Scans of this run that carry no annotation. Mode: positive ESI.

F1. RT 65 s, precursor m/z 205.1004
{"ions": [[188.070, 100], [118.064, 14], [146.059, 12], [189.073, 8], [144.080, 8], [143.071, 5], [132.080, 4], [147.061, 4], [159.090, 3], [142.064, 2], [117.054, 2], [170.059, 2], [130.064, 1], [190.076, 1], [115.054, 1], [119.066, 1]]}

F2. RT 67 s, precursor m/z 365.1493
{"ions": [[188.073, 100], [243.098, 100], [205.094, 95], [318.075, 68], [343.163, 65], [221.109, 62], [145.081, 57], [161.031, 57], [169.087, 57], [292.112, 54], [118.067, 51], [240.243, 51], [301.131, 51], [233.073, 41], [363.156, 35]]}

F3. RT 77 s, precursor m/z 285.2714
{"ions": [[187.168, 100], [201.188, 56], [195.172, 53], [109.098, 52], [131.108, 50], [103.072, 48], [104.079, 45], [191.161, 45], [205.193, 45], [206.083, 44], [95.084, 42], [153.127, 41], [281.250, 41], [157.117, 39], [261.243, 39], [121.100, 38], [219.209, 38], [243.229, 38], [268.263, 36], [173.151, 35], [125.101, 33], [132.049, 33], [149.132, 33], [115.113, 32], [214.999, 32], [240.098, 32], [247.233, 32], [135.115, 30]]}

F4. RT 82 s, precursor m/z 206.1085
{"ions": [[188.070, 100], [146.059, 44], [189.074, 15], [117.056, 14], [143.072, 13], [142.064, 12], [130.064, 11], [115.053, 11], [118.064, 10], [159.092, 9], [144.079, 6], [132.079, 6], [170.059, 5], [116.056, 4], [147.063, 4], [103.052, 3], [91.053, 3], [119.067, 2], [145.085, 2], [190.078, 2], [132.044, 1], [141.061, 1], [160.097, 1], [171.070, 1], [172.099, 1], [105.041, 1], [131.072, 1], [90.048, 1]]}

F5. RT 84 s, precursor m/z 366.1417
{"ions": [[205.094, 100], [118.064, 57], [183.110, 43], [188.072, 41], [189.069, 37], [117.056, 24], [154.000, 24], [285.282, 23], [206.106, 22], [245.062, 22], [144.079, 21], [208.112, 21], [349.145, 18]]}

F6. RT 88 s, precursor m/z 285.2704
{"ions": [[103.074, 100], [229.209, 91], [117.089, 89], [131.107, 89], [191.162, 87], [125.095, 79], [145.124, 75], [191.181, 68], [215.203, 68], [149.129, 66], [135.117, 55], [258.075, 55], [183.123, 51], [110.107, 47], [199.211, 47], [251.178, 47], [99.116, 45], [118.093, 45], [101.061, 43], [138.133, 43], [159.137, 43], [129.091, 42], [139.104, 42], [173.149, 42], [227.196, 42], [283.277, 42], [123.124, 40], [137.128, 40]]}

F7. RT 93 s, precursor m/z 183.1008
{"ions": [[183.099, 100], [181.081, 11], [97.968, 10], [111.082, 5], [143.953, 5], [164.048, 5], [113.965, 4], [167.066, 4], [171.971, 4], [105.033, 4], [111.968, 4], [126.028, 4], [139.962, 4], [143.931, 4], [163.938, 4], [165.098, 4], [142.081, 4], [159.968, 4]]}

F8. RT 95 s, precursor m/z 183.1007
{"ions": [[183.098, 100], [181.082, 19], [97.967, 13], [165.090, 12], [138.091, 9], [122.095, 8], [141.957, 7], [159.969, 6], [155.075, 6], [110.070, 6], [141.053, 6], [111.055, 5], [123.042, 5], [161.974, 5], [107.086, 5], [149.059, 5], [163.145, 5], [139.959, 5], [95.049, 4], [95.082, 4], [155.968, 4], [170.055, 4], [113.964, 4]]}

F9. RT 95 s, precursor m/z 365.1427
{"ions": [[164.076, 100], [166.083, 97], [244.110, 93], [137.055, 90], [183.098, 90], [125.135, 72], [264.848, 72], [249.247, 69], [323.080, 69], [243.106, 66], [343.038, 66], [363.150, 66]]}

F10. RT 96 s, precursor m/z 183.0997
{"ions": [[183.098, 100], [181.080, 23], [113.962, 12], [137.095, 9], [154.047, 9], [161.041, 9], [145.983, 9], [173.087, 9], [95.086, 8], [115.962, 8], [119.989, 8], [121.039, 8], [159.964, 8], [167.110, 8], [135.077, 7], [166.055, 7], [97.968, 6], [138.098, 6], [165.085, 5]]}

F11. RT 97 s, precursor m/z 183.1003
{"ions": [[183.097, 100], [165.090, 11], [141.960, 9], [142.957, 7], [149.098, 6], [166.088, 6], [97.964, 6], [133.025, 5], [149.028, 5], [136.080, 4], [120.033, 4], [138.051, 4], [156.080, 4], [95.972, 4], [181.083, 4], [123.040, 4], [125.985, 4], [137.107, 4], [178.987, 4], [126.969, 4], [140.049, 4], [170.058, 4], [137.067, 3], [139.036, 3], [125.056, 3], [147.030, 3], [159.968, 3]]}

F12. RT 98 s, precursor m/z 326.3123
{"ions": [[285.278, 100], [267.266, 37], [286.284, 24], [303.287, 17], [123.116, 12], [268.266, 11], [304.295, 9], [163.152, 8], [159.140, 8], [111.082, 8], [125.133, 8], [219.218, 8], [263.091, 8], [91.057, 7], [212.016, 7], [215.201, 7], [253.150, 7], [111.113, 7], [124.083, 6], [139.112, 6], [187.156, 6], [196.164, 6], [155.080, 6], [177.141, 6], [201.172, 6], [222.963, 6], [265.259, 6], [143.105, 6]]}

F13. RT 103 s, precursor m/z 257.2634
{"ions": [[239.147, 100], [237.217, 61], [255.228, 48], [255.174, 42], [109.101, 41], [149.132, 41], [179.925, 36], [111.082, 35], [117.088, 33], [131.106, 32], [209.065, 32], [240.151, 32], [241.144, 32], [159.137, 30], [181.157, 30], [219.212, 30], [239.243, 30], [241.110, 30], [107.083, 29], [145.122, 29], [255.273, 29], [123.055, 28], [157.105, 28], [201.178, 28], [237.068, 22], [103.074, 20]]}

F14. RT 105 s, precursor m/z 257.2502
{"ions": [[201.181, 100], [159.139, 99], [103.073, 82], [135.115, 79], [133.085, 75], [131.104, 66], [219.194, 58], [219.215, 58], [117.092, 54], [111.079, 48], [239.146, 45], [121.103, 42], [145.119, 42], [137.067, 39], [215.915, 39], [233.214, 39], [97.104, 36], [163.071, 36], [193.089, 36], [221.075, 36], [135.068, 34], [173.152, 34], [110.109, 33], [163.150, 33], [181.156, 33], [197.085, 33], [96.087, 31], [164.145, 31]]}

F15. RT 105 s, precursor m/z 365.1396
{"ions": [[365.134, 100], [181.087, 11], [292.116, 9], [363.169, 9], [120.076, 8], [285.285, 8], [105.031, 7], [106.034, 7], [156.070, 6], [207.077, 6], [209.079, 6], [204.110, 6], [254.130, 6], [363.211, 5]]}

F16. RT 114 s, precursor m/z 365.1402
{"ions": [[363.161, 100], [225.118, 23], [347.126, 23], [186.008, 22], [214.044, 22], [297.091, 21], [123.095, 20], [164.027, 20], [287.135, 20], [344.228, 20], [223.085, 19], [253.021, 19], [314.113, 19], [181.084, 17]]}

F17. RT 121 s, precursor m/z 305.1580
{"ions": [[305.155, 100], [137.060, 11], [285.280, 10], [303.141, 7], [96.083, 5], [123.079, 5], [129.098, 5], [271.169, 5], [131.973, 5], [177.056, 5], [198.962, 5], [205.086, 5], [287.152, 5], [262.140, 4], [286.166, 4], [122.039, 4], [261.079, 4], [266.008, 4], [131.102, 4], [169.087, 4], [221.103, 4], [263.146, 4], [279.964, 4]]}

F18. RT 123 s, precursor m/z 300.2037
{"ions": [[283.174, 100], [133.085, 59], [257.246, 54], [258.249, 26], [137.060, 24], [177.114, 23], [284.179, 14], [134.086, 12], [197.128, 11], [178.112, 10], [275.256, 9], [282.177, 9], [276.265, 9], [195.118, 8], [239.241, 8], [245.227, 8], [151.100, 8], [161.069, 7], [285.274, 7], [144.103, 7], [123.043, 7], [166.060, 7], [257.287, 7], [173.158, 7], [200.980, 6], [173.084, 6], [187.167, 6], [189.117, 6]]}

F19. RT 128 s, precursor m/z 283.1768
{"ions": [[133.084, 100], [95.084, 29], [103.076, 28], [177.109, 26], [195.120, 24], [239.149, 24], [187.167, 21], [89.060, 19], [261.244, 18], [243.227, 17], [247.240, 15], [101.063, 15], [167.138, 15], [249.142, 14], [140.984, 13], [118.095, 12], [185.152, 12], [125.093, 12], [151.147, 12], [206.174, 12], [165.070, 11], [111.115, 11], [143.104, 11], [151.105, 11], [178.115, 11], [209.110, 11], [241.082, 11], [263.194, 11]]}

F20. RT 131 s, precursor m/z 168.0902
{"ions": [[149.116, 100], [168.090, 59], [117.090, 18], [131.104, 16], [150.121, 10], [151.075, 6], [126.031, 6], [138.063, 6], [94.037, 6], [121.052, 6], [127.035, 6], [129.017, 6], [121.935, 5], [138.042, 5], [112.046, 5], [148.073, 5], [138.093, 5], [139.076, 5], [140.982, 5], [150.054, 5], [130.001, 4], [147.030, 4]]}

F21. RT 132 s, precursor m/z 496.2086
{"ions": [[185.080, 100], [153.054, 22], [281.101, 13], [317.120, 12], [347.133, 11], [186.085, 11], [336.143, 11], [173.040, 10], [263.089, 10], [107.054, 10], [153.032, 10], [357.061, 10], [401.173, 10], [460.983, 10], [125.059, 9], [155.031, 9], [199.060, 9], [299.114, 9], [346.734, 9], [137.058, 9], [154.057, 9], [276.175, 9], [120.085, 9], [218.165, 9], [220.061, 9], [256.111, 9], [346.127, 9], [370.216, 9]]}

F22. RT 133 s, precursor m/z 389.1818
{"ions": [[389.177, 100], [213.114, 14], [117.024, 7], [287.071, 7], [373.100, 7], [109.052, 7], [121.094, 7], [238.066, 7], [149.020, 6], [153.057, 6], [182.083, 6], [369.157, 6], [148.053, 6], [207.097, 6], [257.175, 6], [271.115, 6], [124.990, 6], [371.191, 6], [124.109, 6], [185.081, 6], [232.143, 6], [240.123, 6], [268.068, 6], [387.153, 4]]}

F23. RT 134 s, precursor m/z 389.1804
{"ions": [[389.176, 100], [185.079, 11], [243.132, 10], [227.088, 9], [213.111, 8], [211.050, 7], [212.022, 7], [184.071, 7], [239.122, 6], [301.146, 6], [133.116, 6], [259.069, 6], [181.089, 6], [123.082, 6], [205.116, 6], [94.071, 5], [168.052, 5], [126.088, 5], [129.100, 5], [174.113, 5], [226.097, 5], [342.177, 5], [387.197, 5], [105.070, 5], [171.102, 5], [199.967, 5], [208.068, 5], [355.185, 5]]}

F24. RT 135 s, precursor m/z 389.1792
{"ions": [[389.177, 100], [259.067, 11], [387.176, 9], [213.113, 8], [268.061, 7], [185.080, 7], [204.076, 7], [133.088, 7], [140.077, 7], [149.020, 6], [156.085, 6], [221.087, 6], [252.074, 6], [293.211, 6], [313.183, 6], [386.695, 6], [333.124, 6], [336.949, 6], [374.170, 6], [143.086, 6], [239.083, 6], [319.016, 6], [370.112, 6], [243.126, 5], [118.085, 5], [273.107, 5], [334.850, 5], [346.153, 5]]}

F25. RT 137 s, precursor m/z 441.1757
{"ions": [[441.169, 100], [239.072, 14], [255.125, 13], [281.096, 12], [429.676, 12], [139.088, 11], [120.080, 11], [179.064, 11], [196.089, 11], [209.077, 11], [346.430, 11], [221.079, 10], [215.081, 10], [129.102, 9], [163.074, 9], [183.072, 9], [259.069, 9], [398.259, 9], [430.237, 9], [121.039, 9], [236.091, 9], [263.092, 9], [351.067, 9], [359.107, 9], [142.044, 8], [207.051, 8], [218.056, 8], [267.131, 8]]}

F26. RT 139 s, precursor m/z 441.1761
{"ions": [[441.170, 100], [423.099, 16], [271.051, 15], [243.133, 13], [227.189, 11], [357.105, 11], [432.739, 10], [181.126, 10], [230.109, 10], [326.071, 10], [410.718, 9], [181.089, 9], [274.123, 9], [310.150, 9], [439.189, 9], [211.053, 9], [278.114, 9], [290.090, 9], [310.844, 9], [377.851, 8], [396.420, 8], [438.190, 8], [207.154, 8], [209.108, 8], [215.069, 8], [252.136, 8], [260.158, 8], [289.075, 8]]}

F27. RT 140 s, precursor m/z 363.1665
{"ions": [[361.169, 100], [164.082, 97], [123.044, 71], [147.043, 68], [167.074, 68], [184.063, 68], [178.113, 65], [105.031, 59], [120.076, 59], [129.104, 59], [151.043, 59], [176.062, 59], [177.053, 59], [208.083, 59], [232.073, 59], [271.215, 59], [319.132, 59], [344.099, 59], [163.072, 56], [194.905, 56], [244.135, 56], [276.026, 56], [325.099, 56], [322.185, 53], [305.153, 47], [361.129, 41]]}

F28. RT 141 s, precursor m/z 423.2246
{"ions": [[423.218, 100], [209.076, 11], [278.068, 9], [292.099, 9], [95.024, 8], [123.049, 8], [239.151, 8], [251.119, 8], [254.957, 8], [385.039, 8], [136.077, 8], [204.883, 8], [247.123, 8], [323.109, 8], [398.195, 8], [411.210, 8], [104.043, 7], [144.079, 7], [151.036, 7], [223.085, 7], [291.083, 7], [302.191, 7], [369.180, 7], [400.237, 7], [122.062, 7], [148.049, 7], [420.914, 7], [109.031, 7]]}

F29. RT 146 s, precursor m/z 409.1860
{"ions": [[409.181, 100], [407.186, 14], [109.102, 7], [151.098, 7], [250.072, 7], [209.080, 7], [276.102, 7], [195.102, 6], [163.026, 6], [189.123, 6], [106.028, 5], [127.091, 5], [373.133, 5], [127.041, 5], [128.065, 5], [129.055, 5], [135.082, 5], [165.104, 5], [175.097, 5], [183.023, 5], [219.018, 5], [268.080, 5], [309.077, 5], [117.052, 5], [124.040, 5], [181.038, 5], [192.068, 5], [277.164, 5]]}

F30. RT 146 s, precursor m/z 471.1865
{"ions": [[471.182, 100], [283.155, 17], [469.170, 17], [283.121, 15], [455.247, 12], [469.245, 11], [243.086, 10], [140.037, 9], [283.197, 9], [157.132, 8], [197.071, 8], [281.133, 8], [411.751, 8], [267.047, 8], [284.155, 8], [468.208, 8], [98.972, 7], [282.147, 7], [285.148, 7], [331.124, 7], [270.204, 7], [285.040, 7], [305.011, 7], [316.103, 7], [351.135, 7], [415.231, 7], [168.074, 6], [181.048, 6]]}

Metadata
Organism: Homo sapiens
Mass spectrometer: maXis
Run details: material: skin swab
Dataset: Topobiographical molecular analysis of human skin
